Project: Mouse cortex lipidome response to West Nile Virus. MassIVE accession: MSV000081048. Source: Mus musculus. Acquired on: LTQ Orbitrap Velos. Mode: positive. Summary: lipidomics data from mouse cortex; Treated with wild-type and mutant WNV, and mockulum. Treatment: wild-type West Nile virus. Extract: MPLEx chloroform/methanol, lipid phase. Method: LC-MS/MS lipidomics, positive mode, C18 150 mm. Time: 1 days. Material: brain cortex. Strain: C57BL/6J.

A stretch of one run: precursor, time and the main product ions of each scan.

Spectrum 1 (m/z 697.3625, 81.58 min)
- 305.2489:98
- 311.2888:292
- 323.2155:406
- 340.0087:103
- 441.2721:49
- 573.6229:57
- 577.4464:172
- 581.0605:48
- 591.1022:49
- 598.8609:54
- 599.5305:999
- 609.6526:43
- 611.9039:48
- 612.5253:94
- 615.3582:44
- 635.4211:44
- 637.4958:124
- 638.7991:60
- 639.4271:65
- 678.9888:191
- 679.6641:147
- 680.4789:533

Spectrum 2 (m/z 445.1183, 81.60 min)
- 149.0578:107
- 194.1046:145
- 311.1631:277
- 313.2910:475
- 325.1883:171
- 329.0972:235
- 357.2553:134
- 359.1309:178
- 361.1841:116
- 362.9990:149
- 371.2082:253
- 385.2336:328
- 386.2470:111
- 387.3445:241
- 389.2595:215
- 399.2576:124
- 400.4150:152
- 402.2126:155
- 410.3152:270
- 427.3150:858
- 428.4128:170
- 429.0517:999

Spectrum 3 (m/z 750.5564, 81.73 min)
- 361.2729:312
- 364.2408:282
- 365.3026:254
- 366.2819:160
- 386.4499:149
- 387.3437:103
- 390.3019:700
- 434.4696:81
- 609.5529:999
- 652.5593:112
- 662.5388:94
- 665.2786:160
- 675.6821:95
- 687.5315:79
- 704.8242:101
- 705.6487:125
- 706.9275:106
- 707.5879:404
- 708.4955:105
- 731.6915:129
- 732.6757:805
- 733.5966:110

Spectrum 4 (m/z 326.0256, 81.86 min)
- 103.1051:31
- 142.0434:55
- 183.1216:53
- 210.1701:32
- 213.0187:59
- 233.1561:94
- 236.1680:31
- 238.0353:38
- 240.8326:53
- 249.2120:38
- 265.9555:999
- 267.0286:377
- 268.1567:84
- 280.1624:102
- 282.1853:33
- 284.1168:89
- 289.2693:124
- 291.0493:45
- 293.1873:33
- 307.1979:121
- 308.2213:303
- 309.2249:142

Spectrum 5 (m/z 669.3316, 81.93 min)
- 151.1249:91
- 283.2506:589
- 284.2553:89
- 295.2652:980
- 311.2771:664
- 339.9996:337
- 423.2251:108
- 482.3907:97
- 513.2490:94
- 531.5997:96
- 550.9347:227
- 563.0858:243
- 567.0804:176
- 571.6632:314
- 584.1666:549
- 587.2411:163
- 609.2296:302
- 611.1736:216
- 633.4639:152
- 650.7812:519
- 651.7061:999
- 652.3963:835

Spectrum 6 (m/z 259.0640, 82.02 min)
- 99.0976:151
- 124.0897:121
- 155.1681:142
- 157.0820:396
- 159.0144:138
- 173.0392:148
- 175.1834:184
- 185.1599:164
- 189.2097:156
- 195.1067:172
- 199.1482:589
- 201.1910:193
- 203.2166:349
- 213.1125:975
- 217.1909:931
- 221.0722:120
- 227.0944:155
- 230.2625:325
- 231.2451:353
- 231.9509:173
- 241.2478:999
- 242.1326:515

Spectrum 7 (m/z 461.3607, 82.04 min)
- 85.1052:189
- 141.1132:256
- 155.1781:352
- 195.0979:106
- 255.0824:201
- 289.1986:486
- 303.0769:280
- 321.2662:204
- 329.2199:155
- 359.2946:83
- 360.2485:88
- 373.3814:107
- 376.0893:111
- 387.1906:162
- 401.3047:339
- 403.4044:278
- 404.2867:90
- 405.2488:103
- 417.3014:70
- 419.2653:94
- 443.3216:999
- 444.3223:297

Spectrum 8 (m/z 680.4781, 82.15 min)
- 229.0055:59
- 297.0589:51
- 378.3733:71
- 425.1797:57
- 484.7102:59
- 547.1375:124
- 549.3926:56
- 578.2781:60
- 593.4824:125
- 595.3795:162
- 598.2996:152
- 602.3896:91
- 608.5063:194
- 620.4185:72
- 622.2526:141
- 624.4326:337
- 627.3728:48
- 632.5440:59
- 636.0599:80
- 644.3889:132
- 662.4656:999
- 663.4824:410

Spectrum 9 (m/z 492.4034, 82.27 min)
- 270.2023:61
- 325.1519:21
- 378.2653:26
- 406.9897:44
- 410.1979:30
- 429.0941:26
- 432.2823:105
- 433.1445:34
- 434.2873:35
- 447.2871:999
- 448.1908:55
- 451.2229:33
- 456.2546:35
- 457.4417:34
- 474.3344:242
- 475.3427:112
- 483.7297:29

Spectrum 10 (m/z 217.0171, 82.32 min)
- 114.0693:44
- 114.9945:204
- 129.0836:142
- 143.0874:155
- 147.0386:330
- 154.0900:45
- 155.0348:572
- 157.1387:999
- 173.1400:622
- 175.9334:60
- 181.0616:66
- 188.0738:64
- 199.1190:908
- 200.0222:121

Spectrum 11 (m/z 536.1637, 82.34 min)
- 147.0659:26
- 149.0446:529
- 167.0552:112
- 221.0843:129
- 223.0629:112
- 239.0951:59
- 281.0505:907
- 297.0800:24
- 299.0611:999
- 326.9647:24
- 341.0165:103
- 344.9755:135
- 359.0279:136
- 415.0354:566
- 417.8578:92
- 476.8699:150
- 477.8692:36
- 503.1081:115

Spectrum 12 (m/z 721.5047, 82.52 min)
- 183.9402:122
- 410.3466:100
- 415.3555:97
- 433.0772:87
- 477.4244:79
- 489.5011:103
- 533.2752:90
- 580.6599:187
- 604.8473:177
- 606.6779:146
- 616.5359:138
- 623.6823:223
- 633.5963:91
- 635.5112:123
- 661.5095:672
- 663.4587:109
- 677.5208:117
- 684.9385:90
- 702.6823:104
- 703.5519:999
- 704.6794:132
- 711.9675:95

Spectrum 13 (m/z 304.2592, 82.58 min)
- 113.0746:60
- 131.1432:49
- 133.8873:59
- 159.0220:53
- 174.1744:35
- 194.2071:57
- 195.1010:69
- 207.1776:47
- 216.1827:104
- 216.9557:57
- 221.2609:56
- 229.9585:50
- 244.2499:63
- 246.0209:120
- 247.0022:64
- 253.0434:78
- 256.1858:105
- 258.9365:53
- 262.1449:92
- 268.9317:94
- 286.1391:557
- 287.0911:999

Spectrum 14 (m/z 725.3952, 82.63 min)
- 333.3943:148
- 339.9396:65
- 351.2985:298
- 361.3012:57
- 362.1978:38
- 364.2454:140
- 365.2017:54
- 439.3149:35
- 605.6569:48
- 623.6650:45
- 626.5505:37
- 627.6233:999
- 640.1285:49
- 664.7574:35
- 665.4042:67
- 666.5668:46
- 679.4100:52
- 681.5713:102
- 682.5750:61
- 706.8881:91
- 707.5868:183
- 708.4620:227

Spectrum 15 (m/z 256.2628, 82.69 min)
- 83.0691:49
- 102.0418:52
- 128.0442:130
- 137.1151:69
- 168.1217:44
- 174.1870:59
- 182.1064:75
- 186.1727:53
- 193.0870:62
- 195.0616:46
- 196.2005:221
- 197.1098:89
- 200.1880:102
- 203.1508:79
- 210.1315:134
- 211.2550:59
- 214.1289:255
- 220.0714:134
- 224.1780:47
- 228.1067:51
- 238.1992:999
- 239.1396:462

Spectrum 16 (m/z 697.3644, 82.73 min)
- 305.2897:86
- 311.2569:269
- 323.2434:595
- 340.0587:230
- 413.2295:44
- 441.3401:44
- 511.2695:57
- 573.5231:41
- 577.4339:196
- 595.4993:57
- 599.4545:999
- 609.2711:79
- 612.2139:89
- 637.2812:93
- 639.2397:71
- 649.6080:55
- 652.4613:55
- 661.4186:37
- 665.9749:54
- 678.6766:202
- 679.6812:231
- 680.4020:449

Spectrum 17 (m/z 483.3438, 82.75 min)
- 211.1442:125
- 277.3118:91
- 293.2718:144
- 295.1875:242
- 317.1237:91
- 329.2733:349
- 335.2259:89
- 343.2930:251
- 353.1536:142
- 365.2594:108
- 381.3279:147
- 395.3595:199
- 396.1472:116
- 401.1049:144
- 409.3552:250
- 423.2260:687
- 425.1724:322
- 438.7169:146
- 439.4258:109
- 441.4284:95
- 465.3256:999
- 466.4268:500

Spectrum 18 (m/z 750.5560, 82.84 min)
- 361.2328:457
- 364.3167:586
- 365.2851:270
- 366.2441:323
- 387.2928:263
- 390.2670:999
- 585.5940:194
- 609.4957:706
- 652.7227:532
- 663.5125:123
- 665.2191:231
- 665.9156:157
- 669.5219:176
- 672.7179:147
- 692.3346:302
- 705.6392:223
- 707.6223:217
- 708.4301:131
- 715.0161:233
- 731.9745:158
- 732.6786:827
- 733.6626:485

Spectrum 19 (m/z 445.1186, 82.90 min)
- 181.0932:111
- 201.0951:74
- 306.1582:68
- 311.2292:107
- 313.2301:86
- 324.0190:89
- 325.1832:101
- 333.0269:105
- 340.7863:192
- 341.3888:77
- 343.4189:95
- 352.3049:62
- 358.1706:63
- 371.4204:204
- 385.2460:514
- 399.4458:103
- 401.1714:94
- 404.3129:71
- 427.2389:437
- 428.2060:246
- 429.1147:999
- 436.7915:98

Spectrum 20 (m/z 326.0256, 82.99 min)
- 153.0695:21
- 223.9776:51
- 224.9784:458
- 233.0359:42
- 266.0052:389
- 266.9892:999

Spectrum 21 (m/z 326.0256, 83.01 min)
- 132.0569:35
- 154.1547:47
- 181.1089:58
- 191.1033:42
- 212.9789:48
- 241.1694:61
- 244.0228:108
- 251.0862:79
- 252.1305:49
- 263.0637:38
- 264.2798:40
- 266.0425:999
- 266.9586:429
- 269.0452:54
- 280.2105:111
- 283.9683:43
- 289.3595:51
- 290.2765:47
- 291.2956:47
- 307.3734:191
- 308.1636:423
- 309.0186:194

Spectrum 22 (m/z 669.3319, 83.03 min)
- 283.2514:515
- 295.2731:806
- 311.3361:805
- 312.2663:244
- 340.0601:175
- 440.1624:158
- 497.2951:195
- 534.9075:211
- 539.3683:227
- 555.3771:155
- 570.5211:161
- 571.6807:291
- 584.0026:356
- 587.0780:246
- 595.5186:339
- 608.7754:311
- 609.5584:640
- 610.8940:999
- 611.6498:183
- 650.7628:355
- 651.5610:928
- 652.3495:496

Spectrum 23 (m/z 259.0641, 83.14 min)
- 90.1253:144
- 97.1070:129
- 135.1166:190
- 139.1165:94
- 151.1352:85
- 161.1543:132
- 173.1639:321
- 185.1848:229
- 199.1169:476
- 201.0604:148
- 203.1316:203
- 211.1860:174
- 213.0638:734
- 216.2539:143
- 217.0925:943
- 227.0667:435
- 231.1453:365
- 238.2620:90
- 241.1393:999
- 242.1877:485
- 250.2573:222
- 256.1071:80

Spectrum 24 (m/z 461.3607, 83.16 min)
- 141.1331:437
- 155.1112:169
- 195.0133:122
- 255.1674:272
- 269.2088:109
- 289.1845:620
- 301.1967:93
- 303.2231:573
- 321.2627:211
- 329.3097:138
- 343.2357:196
- 373.3734:198
- 375.9880:194
- 379.3207:113
- 387.2788:253
- 401.2719:570
- 403.2725:236
- 417.3772:119
- 418.7045:108
- 443.3843:999
- 444.1424:396
- 452.6721:104

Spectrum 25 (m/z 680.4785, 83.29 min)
- 311.3741:56
- 325.3342:75
- 413.4930:72
- 547.6489:87
- 562.6583:99
- 568.2133:56
- 595.1443:255
- 607.3076:71
- 610.0422:71
- 618.1161:59
- 619.8438:68
- 620.4478:275
- 621.3834:114
- 622.4330:180
- 623.2504:70
- 624.5560:684
- 658.4202:56
- 659.9666:63
- 661.7776:71
- 662.4548:999
- 663.4775:350
- 680.4795:558

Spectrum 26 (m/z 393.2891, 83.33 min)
- 252.0873:61
- 261.1486:97
- 275.1920:133
- 281.2130:158
- 283.2286:59
- 285.2510:61
- 305.1959:153
- 307.9668:143
- 310.0213:86
- 311.0416:143
- 318.2870:60
- 319.3062:180
- 331.3230:111
- 332.1997:59
- 333.2216:529
- 334.1633:74
- 335.3486:157
- 347.2934:117
- 351.3115:100
- 357.3349:139
- 358.0944:56
- 375.3475:999

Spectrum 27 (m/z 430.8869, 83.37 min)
- 208.8727:110
- 210.8401:62
- 311.3039:61
- 318.8785:528
- 320.8734:999
- 342.0772:21
- 342.9633:32
- 412.1860:21
- 413.2853:59

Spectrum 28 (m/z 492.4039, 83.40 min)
- 270.2862:63
- 320.6821:23
- 325.1469:37
- 345.2400:22
- 393.3582:33
- 407.2108:68
- 411.0610:36
- 431.1453:24
- 432.3456:101
- 433.3920:68
- 434.3282:46
- 446.5326:67
- 447.3285:999
- 448.2534:68
- 457.4741:29
- 474.3597:301
- 475.3298:91
- 483.9655:38

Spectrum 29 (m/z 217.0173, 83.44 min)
- 109.0239:105
- 111.9472:28
- 133.0520:197
- 145.0892:84
- 147.1352:130
- 155.2044:505
- 157.1505:999
- 158.0154:40
- 173.1778:505
- 199.1873:701

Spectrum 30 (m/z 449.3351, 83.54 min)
- 109.1007:861
- 114.9848:863
- 115.0005:679
- 126.8856:796
- 150.0260:999
- 156.0825:778
- 188.7732:766

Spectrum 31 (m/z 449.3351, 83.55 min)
- 141.0905:234
- 142.1142:233
- 289.1884:117
- 290.1902:385
- 291.1228:368
- 307.1859:78
- 308.1185:66
- 309.2401:226
- 347.2141:77
- 361.4330:187
- 369.3631:79
- 375.2506:105
- 389.2427:643
- 390.2545:85
- 391.2908:134
- 403.2725:65
- 406.8641:76
- 413.4357:126
- 431.3083:999
- 432.2845:377
- 433.1314:109
- 440.1402:103

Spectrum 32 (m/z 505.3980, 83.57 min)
- 211.1740:125
- 221.1000:69
- 225.2033:93
- 277.2636:74
- 283.0898:126
- 307.1818:75
- 368.2234:67
- 373.1447:70
- 403.3083:94
- 417.6967:98
- 421.0052:112
- 422.7502:91
- 431.2865:147
- 443.4250:69
- 445.3520:299
- 447.2304:261
- 461.4585:81
- 469.4642:153
- 487.4582:999
- 488.5728:126
- 496.9229:113
- 505.3973:773

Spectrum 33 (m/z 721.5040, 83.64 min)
- 184.0589:312
- 439.1705:229
- 533.5340:571
- 549.4384:328
- 580.5222:572
- 593.5299:235
- 595.3696:441
- 601.4790:306
- 606.6717:377
- 623.5300:778
- 635.6952:459
- 638.8618:221
- 639.6667:238
- 649.5698:251
- 661.2183:999
- 661.8383:269
- 663.5492:410
- 685.2809:275
- 686.4874:355
- 703.0538:913
- 703.7368:889
- 704.6913:244

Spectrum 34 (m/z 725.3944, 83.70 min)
- 333.2771:58
- 339.9401:63
- 351.3494:306
- 362.3125:47
- 364.2491:60
- 365.2977:33
- 450.2309:22
- 469.1417:23
- 551.5439:23
- 605.7481:87
- 627.5120:999
- 640.1187:44
- 643.2063:76
- 665.1255:73
- 665.8455:32
- 667.3522:80
- 680.5789:86
- 681.6014:110
- 682.6952:28
- 706.7206:80
- 707.7727:247
- 708.5453:151

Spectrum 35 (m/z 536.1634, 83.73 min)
- 147.0659:36
- 149.0446:505
- 167.0552:114
- 221.0836:138
- 223.0631:98
- 225.0427:34
- 239.0942:59
- 281.0508:863
- 299.0613:999
- 302.9084:23
- 320.9182:23
- 326.9670:28
- 341.0174:130
- 344.9761:144
- 355.0700:34
- 359.0283:128
- 415.0358:612
- 417.8573:67
- 451.8672:21
- 476.8697:138
- 503.1072:74

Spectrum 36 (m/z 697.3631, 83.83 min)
- 249.3096:33
- 305.2526:86
- 311.1979:263
- 312.3210:74
- 323.2921:390
- 339.9927:118
- 510.3885:33
- 511.3751:36
- 527.5036:36
- 565.4074:37
- 566.6464:54
- 577.5070:104
- 599.5049:999
- 600.1649:66
- 612.2044:89
- 615.1856:55
- 623.5488:44
- 637.4293:145
- 638.7501:92
- 639.5363:59
- 679.3257:272
- 680.4353:395

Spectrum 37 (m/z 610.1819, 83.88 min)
- 149.0445:176
- 167.0556:45
- 221.0838:293
- 225.0448:22
- 239.0949:115
- 266.9997:41
- 281.0502:163
- 283.2634:118
- 285.0090:297
- 299.0612:195
- 344.9739:43
- 355.0693:999
- 400.9852:96
- 415.0378:70
- 418.9954:58

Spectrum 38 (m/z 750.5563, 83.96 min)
- 184.0751:218
- 361.1539:194
- 364.2113:746
- 365.1384:483
- 366.2411:330
- 386.3226:407
- 387.3563:163
- 390.2911:999
- 464.3587:155
- 609.4973:992
- 652.7360:361
- 661.5583:233
- 665.3273:281
- 668.3386:179
- 690.0074:511
- 692.2407:207
- 693.1079:341
- 705.6990:318
- 707.4298:872
- 731.9039:353
- 732.6506:894
- 733.6263:487

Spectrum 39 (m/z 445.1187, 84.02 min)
- 181.1409:52
- 195.2422:107
- 239.1245:84
- 257.0764:64
- 295.1663:65
- 301.2610:129
- 311.2521:284
- 313.2346:69
- 333.2794:57
- 341.0897:84
- 345.3901:83
- 357.0823:86
- 363.1014:66
- 371.2910:112
- 385.2484:271
- 387.0645:162
- 399.3065:182
- 401.4379:71
- 409.3846:108
- 427.4181:620
- 428.9737:999
- 436.7995:70

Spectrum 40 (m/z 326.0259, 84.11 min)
- 164.1684:92
- 179.2201:76
- 192.9260:58
- 196.1843:34
- 206.1327:37
- 213.9754:32
- 226.2273:54
- 238.2757:72
- 239.8448:41
- 241.0554:35
- 243.9455:47
- 265.9274:999
- 267.0332:333
- 268.1690:63
- 280.2440:37
- 281.0995:43
- 282.3052:41
- 283.3437:43
- 298.3264:50
- 307.2365:143
- 308.2000:171
- 309.1495:104

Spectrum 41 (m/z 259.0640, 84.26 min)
- 123.0859:183
- 137.0943:232
- 156.9877:466
- 157.8694:116
- 159.0529:227
- 161.0651:181
- 171.1407:106
- 175.1715:150
- 177.1471:127
- 181.1078:100
- 184.1044:172
- 185.1393:618
- 198.0205:209
- 199.1028:793
- 203.1640:536
- 213.1919:816
- 217.0742:305
- 222.0765:153
- 231.1454:110
- 240.2224:131
- 241.1273:999
- 242.1441:233

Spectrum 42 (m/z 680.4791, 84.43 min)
- 242.1472:56
- 293.1606:67
- 378.1927:93
- 547.4171:116
- 566.6767:57
- 574.1121:64
- 592.3333:133
- 595.1576:187
- 596.1364:80
- 606.3652:90
- 608.3834:96
- 620.5820:180
- 622.3550:90
- 623.5641:57
- 624.3565:294
- 634.3815:75
- 635.4403:91
- 644.8192:68
- 650.3824:83
- 661.8963:131
- 662.5227:999
- 663.4460:535

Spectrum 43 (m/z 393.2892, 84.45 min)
- 149.0869:88
- 150.0371:92
- 151.0774:68
- 169.0410:62
- 249.2653:67
- 259.2055:54
- 262.1782:86
- 279.1898:117
- 280.1982:109
- 281.1544:150
- 287.3170:76
- 305.2245:202
- 308.0332:67
- 311.1642:191
- 322.1985:89
- 331.3362:55
- 333.1125:428
- 335.1237:152
- 349.1686:107
- 358.2679:58
- 375.3241:999
- 376.2679:98

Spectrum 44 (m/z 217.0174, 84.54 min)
- 101.0177:127
- 111.0415:117
- 115.0668:146
- 129.0836:68
- 133.1008:34
- 143.0803:157
- 147.1050:56
- 154.1019:128
- 155.0102:999
- 157.1182:807
- 158.0891:207
- 159.0635:237
- 171.1483:62
- 173.1404:679
- 175.0257:232
- 181.2051:79
- 185.0807:81
- 188.9481:40
- 199.1315:978

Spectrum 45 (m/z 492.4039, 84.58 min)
- 270.2578:92
- 325.1862:31
- 348.3764:22
- 371.1602:27
- 405.2523:38
- 407.1525:118
- 411.2373:53
- 416.3380:30
- 418.2714:37
- 429.2773:28
- 432.1045:66
- 433.0866:60
- 434.0668:57
- 446.3683:45
- 447.3799:999
- 449.1117:30
- 450.2940:48
- 457.6711:28
- 473.8623:32
- 474.5055:196
- 475.3463:161
- 484.0245:60

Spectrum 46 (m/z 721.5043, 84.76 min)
- 437.2929:194
- 483.5184:125
- 517.3000:119
- 580.8046:232
- 595.4920:138
- 605.3839:126
- 606.8875:222
- 614.8286:185
- 623.5035:414
- 635.7238:143
- 636.6782:366
- 638.9714:130
- 661.4000:999
- 663.0209:197
- 678.1259:285
- 683.6511:124
- 685.5048:345
- 689.3851:133
- 702.7753:346
- 703.6036:722
- 704.5176:379
- 713.0541:155

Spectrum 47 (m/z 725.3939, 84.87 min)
- 340.0647:59
- 351.3566:259
- 361.2653:75
- 362.4091:38
- 364.3378:93
- 365.2317:41
- 399.0871:32
- 583.1630:43
- 605.6935:123
- 627.4258:999
- 640.1665:56
- 643.1718:82
- 649.6082:31
- 665.3860:82
- 666.7046:63
- 667.4503:43
- 680.8262:75
- 681.5641:167
- 682.5397:82
- 706.5457:133
- 707.5388:278
- 708.4263:198

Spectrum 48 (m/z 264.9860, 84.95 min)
- 95.0854:43
- 97.1012:35
- 109.1010:42
- 111.1168:31
- 121.1010:32
- 123.1166:22
- 135.1168:37
- 149.1318:39
- 221.9920:43
- 222.9762:999
- 223.9775:646
- 224.9783:214
- 247.2414:110
- 247.9719:22
- 264.9865:829

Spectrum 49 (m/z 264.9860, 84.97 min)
- 109.0770:57
- 111.1240:33
- 122.9661:44
- 147.1247:42
- 149.1151:73
- 149.9714:30
- 151.0575:26
- 153.0840:45
- 163.1549:50
- 165.0910:73
- 173.0143:32
- 177.0694:38
- 190.9831:52
- 193.0701:24
- 195.0999:49
- 205.1877:116
- 219.0617:28
- 222.2804:56
- 237.0228:43
- 246.1967:57
- 247.1751:999
- 248.0943:27

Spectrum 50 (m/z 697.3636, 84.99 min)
- 305.3554:36
- 311.2585:177
- 312.3578:59
- 323.3076:372
- 339.9761:46
- 377.2032:50
- 547.2065:34
- 577.5154:92
- 591.1302:37
- 599.4712:999
- 612.0639:106
- 614.9451:73
- 623.4233:66
- 636.5739:66
- 637.2864:145
- 638.6367:41
- 639.6026:79
- 653.1094:41
- 655.0548:35
- 678.7000:101
- 679.6765:172
- 680.3863:253

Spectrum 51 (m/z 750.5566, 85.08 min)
- 364.3087:301
- 365.1301:502
- 390.2389:902
- 609.5875:999
- 631.6395:209
- 634.5861:152
- 651.5131:178
- 652.5751:218
- 663.1129:260
- 665.0519:171
- 668.4401:162
- 676.6672:197
- 689.8395:342
- 690.5291:153
- 692.0424:289
- 692.9425:218
- 705.4956:406
- 707.5354:606
- 715.5562:164
- 731.4216:157
- 732.6682:785
- 733.6306:650

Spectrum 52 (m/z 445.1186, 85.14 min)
- 195.1971:113
- 255.3139:53
- 285.1411:78
- 304.2436:65
- 310.1775:56
- 313.3104:107
- 341.1750:98
- 347.3264:79
- 357.2128:155
- 359.3664:55
- 363.0182:95
- 369.1638:69
- 371.2434:73
- 385.1800:92
- 399.2796:99
- 400.4114:93
- 401.1443:90
- 403.1918:120
- 418.5047:72
- 427.3012:464
- 429.2408:999
- 436.4395:73

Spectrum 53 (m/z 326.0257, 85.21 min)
- 223.9778:37
- 224.9783:313
- 233.0355:24
- 266.0050:420
- 266.9890:999

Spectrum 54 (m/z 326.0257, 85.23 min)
- 151.1272:41
- 158.9212:40
- 193.1017:49
- 211.1435:44
- 233.1312:38
- 238.1251:37
- 240.1870:44
- 251.1565:74
- 252.1615:96
- 254.1785:38
- 263.2830:36
- 264.9446:126
- 265.9404:999
- 266.9393:458
- 268.1942:76
- 281.2120:60
- 282.3232:71
- 283.1075:37
- 290.2832:62
- 307.2956:163
- 308.2240:277
- 309.1617:211

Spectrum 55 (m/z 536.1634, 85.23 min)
- 147.0649:29
- 149.0444:530
- 167.0550:125
- 221.0835:144
- 223.0625:113
- 239.0947:41
- 281.0504:886
- 297.0829:31
- 299.0610:999
- 326.9648:26
- 341.0159:128
- 344.9751:140
- 359.0278:162
- 415.0354:617
- 417.8546:74
- 476.8705:113
- 477.8712:23
- 503.1068:88

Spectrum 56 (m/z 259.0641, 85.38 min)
- 137.0756:77
- 139.0935:72
- 149.1087:74
- 157.0250:71
- 159.0786:83
- 169.0794:193
- 171.0592:174
- 175.1076:200
- 181.1010:51
- 185.0415:307
- 198.1703:158
- 199.1752:262
- 202.1501:214
- 203.1491:127
- 213.1120:999
- 215.1951:97
- 217.1055:719
- 223.1898:216
- 227.1199:129
- 231.2768:279
- 241.2317:513
- 242.0645:532

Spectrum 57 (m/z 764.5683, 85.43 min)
- 184.0168:25
- 579.5636:28
- 623.5024:999
- 704.6553:40
- 705.9418:53
- 746.6565:80
- 747.6248:44

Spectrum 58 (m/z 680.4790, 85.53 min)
- 305.3636:102
- 464.9730:76
- 532.5106:78
- 550.3095:77
- 562.2377:106
- 564.4603:98
- 568.5429:89
- 585.3505:105
- 595.3655:255
- 598.0024:116
- 606.7828:134
- 618.5378:77
- 620.4048:319
- 621.2587:91
- 623.5120:115
- 624.4282:565
- 635.6060:89
- 645.4345:84
- 648.1511:72
- 651.6411:88
- 662.4955:999
- 663.4708:265

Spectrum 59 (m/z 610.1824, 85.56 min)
- 149.0446:185
- 167.0544:24
- 221.0836:278
- 225.0412:27
- 239.0945:127
- 267.0013:26
- 281.0503:144
- 283.2626:123
- 285.0089:309
- 299.0606:162
- 344.9742:53
- 355.0691:999
- 400.9840:101
- 415.0350:68
- 418.9949:59
- 489.0587:21

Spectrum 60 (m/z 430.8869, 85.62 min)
- 208.8899:100
- 210.8774:49
- 311.2352:38
- 318.8391:424
- 320.8726:999
- 343.0059:49
- 348.9216:23
- 413.2664:23

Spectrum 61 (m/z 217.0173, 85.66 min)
- 121.1033:23
- 123.1624:40
- 129.0449:120
- 132.9753:97
- 142.0222:35
- 142.9960:71
- 153.0537:28
- 155.1008:477
- 157.0656:595
- 157.9605:114
- 171.0733:39
- 173.0722:190
- 175.9907:37
- 180.9732:27
- 182.0907:29
- 199.0464:999
- 200.0617:24

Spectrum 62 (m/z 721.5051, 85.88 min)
- 437.1611:282
- 475.3562:179
- 533.4774:272
- 580.5648:273
- 595.3539:428
- 606.5814:660
- 623.5814:479
- 633.7492:170
- 634.6139:214
- 636.3578:735
- 639.2916:518
- 655.4866:208
- 660.8141:510
- 661.4745:999
- 662.5416:302
- 663.4272:408
- 664.4965:235
- 675.5150:209
- 677.4412:222
- 702.7670:479
- 703.6476:757
- 704.6487:468

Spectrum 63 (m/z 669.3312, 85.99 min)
- 283.2833:712
- 295.3062:999
- 311.2749:714
- 340.0483:243
- 427.2899:147
- 431.4113:130
- 467.3008:173
- 529.3029:174
- 534.6732:148
- 584.2373:304
- 597.4756:151
- 608.8525:198
- 609.4774:537
- 610.6273:268
- 611.3651:282
- 623.3417:195
- 625.4205:238
- 633.2972:123
- 640.1845:145
- 650.5837:198
- 651.5696:708
- 652.3980:706
